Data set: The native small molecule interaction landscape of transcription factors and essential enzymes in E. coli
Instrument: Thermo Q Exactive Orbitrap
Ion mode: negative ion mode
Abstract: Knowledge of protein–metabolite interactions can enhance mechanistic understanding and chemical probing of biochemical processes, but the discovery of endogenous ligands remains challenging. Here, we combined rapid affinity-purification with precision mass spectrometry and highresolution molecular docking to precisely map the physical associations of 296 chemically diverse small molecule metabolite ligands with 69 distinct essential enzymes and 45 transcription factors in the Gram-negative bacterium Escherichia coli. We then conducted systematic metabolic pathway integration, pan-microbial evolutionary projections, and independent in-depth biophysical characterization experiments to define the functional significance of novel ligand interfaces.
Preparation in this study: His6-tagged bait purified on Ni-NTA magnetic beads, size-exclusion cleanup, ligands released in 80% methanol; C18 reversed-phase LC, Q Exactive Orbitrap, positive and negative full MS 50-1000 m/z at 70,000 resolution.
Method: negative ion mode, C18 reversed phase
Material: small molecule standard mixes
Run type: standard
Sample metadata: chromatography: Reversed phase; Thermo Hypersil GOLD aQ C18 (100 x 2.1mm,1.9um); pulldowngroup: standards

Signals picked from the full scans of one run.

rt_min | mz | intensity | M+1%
0.77 | 387.999 | 9.6e4 | -
0.77 | 511.886 | 7.7e4 | -
0.77 | 341.983 | 7.3e4 | -
0.77 | 427.060 | 6.8e4 | -
0.77 | 196.943 | 6.6e4 | -
0.77 | 369.949 | 6.3e4 | -
0.77 | 609.893 | 6.3e4 | -
0.77 | 547.923 | 5.5e4 | -
0.77 | 755.829 | 5.4e4 | -
0.77 | 352.028 | 4.5e4 | -
0.77 | 192.025 | 4.4e4 | -
0.77 | 229.958 | 4.4e4 | -
0.77 | 469.915 | 4.4e4 | -
0.77 | 239.992 | 4.3e4 | -
0.77 | 599.873 | 4.0e4 | -
0.77 | 392.051 | 3.5e4 | -
0.77 | 168.037 | 3.2e4 | -
0.77 | 557.018 | 2.8e4 | -
0.77 | 782.714 | 2.6e4 | -
0.79 | 258.041 | 8.8e4 | -
0.79 | 523.854 | 2.8e4 | -
0.80 | 224.950 | 5.6e4 | -
0.80 | 412.865 | 3.2e4 | -
0.80 | 628.784 | 3.1e4 | -
0.82 | 384.898 | 7.5e4 | -
0.82 | 380.865 | 5.4e4 | -
0.82 | 542.805 | 3.5e4 | -
0.82 | 576.804 | 2.9e4 | -
0.82 | 626.807 | 2.7e4 | -
0.82 | 250.033 | 2.7e4 | -
0.82 | 322.993 | 2.3e4 | -
0.84 | 296.038 | 1.1e5 | -
0.84 | 709.885 | 6.6e4 | -
0.84 | 496.845 | 5.5e4 | -
0.84 | 398.001 | 4.8e4 | -
0.84 | 584.799 | 4.2e4 | -
0.84 | 412.893 | 4.2e4 | -
0.84 | 368.913 | 3.2e4 | -
0.84 | 356.903 | 3.0e4 | -
0.84 | 654.754 | 2.8e4 | -
0.84 | 426.892 | 2.6e4 | -
0.84 | 306.032 | 2.6e4 | -
0.84 | 366.887 | 2.3e4 | -
0.84 | 656.753 | 2.3e4 | -
0.85 | 258.029 | 1.2e5 | -
0.85 | 563.949 | 8.1e4 | -
0.85 | 403.963 | 5.7e4 | -
0.85 | 465.068 | 4.9e4 | -
0.85 | 600.777 | 4.7e4 | -
0.85 | 289.978 | 4.5e4 | -
0.85 | 553.928 | 4.4e4 | -
0.85 | 453.962 | 4.1e4 | -
0.85 | 191.053 | 4.0e4 | -
0.85 | 465.941 | 3.9e4 | -
0.85 | 419.936 | 3.7e4 | -
0.85 | 693.907 | 3.4e4 | -
0.85 | 480.869 | 3.1e4 | -
0.85 | 439.941 | 3.1e4 | -
0.85 | 335.984 | 3.0e4 | -
0.85 | 471.818 | 2.9e4 | -
0.85 | 268.940 | 2.9e4 | -
0.85 | 421.937 | 2.8e4 | -
0.85 | 713.860 | 2.3e4 | -
0.85 | 264.963 | 2.2e4 | -
0.87 | 636.779 | 1.2e5 | -
0.87 | 629.910 | 6.7e4 | -
0.87 | 440.842 | 6.5e4 | -
0.87 | 278.028 | 5.2e4 | -
0.87 | 457.818 | 5.1e4 | -
0.87 | 324.005 | 4.7e4 | -
0.87 | 483.974 | 4.3e4 | -
0.87 | 558.777 | 3.9e4 | -
0.87 | 309.983 | 3.7e4 | -
0.87 | 570.801 | 3.7e4 | -
0.87 | 374.016 | 3.1e4 | -
0.87 | 358.889 | 3.1e4 | -
0.87 | 238.956 | 2.9e4 | -
0.87 | 610.779 | 2.8e4 | -
0.87 | 245.988 | 2.7e4 | -
0.87 | 326.029 | 1.9e4 | -
0.89 | 370.868 | 1.1e5 | -
0.89 | 500.848 | 9.0e4 | 28
0.89 | 354.908 | 8.8e4 | -
0.89 | 544.832 | 8.5e4 | -
0.89 | 308.891 | 8.5e4 | -
0.89 | 312.912 | 8.0e4 | -
0.89 | 416.871 | 7.3e4 | -
0.89 | 442.871 | 6.4e4 | -
0.89 | 286.913 | 5.4e4 | -
0.89 | 398.897 | 5.0e4 | -
0.89 | 236.968 | 4.7e4 | -
0.89 | 423.971 | 4.3e4 | -
0.89 | 176.825 | 3.6e4 | -
0.89 | 458.816 | 3.5e4 | -
0.89 | 256.922 | 2.8e4 | -
0.89 | 499.951 | 2.7e4 | -
0.89 | 178.864 | 2.4e4 | -
0.89 | 452.863 | 2.2e4 | -
0.89 | 382.865 | 2.2e4 | -
0.89 | 506.797 | 2.0e4 | -
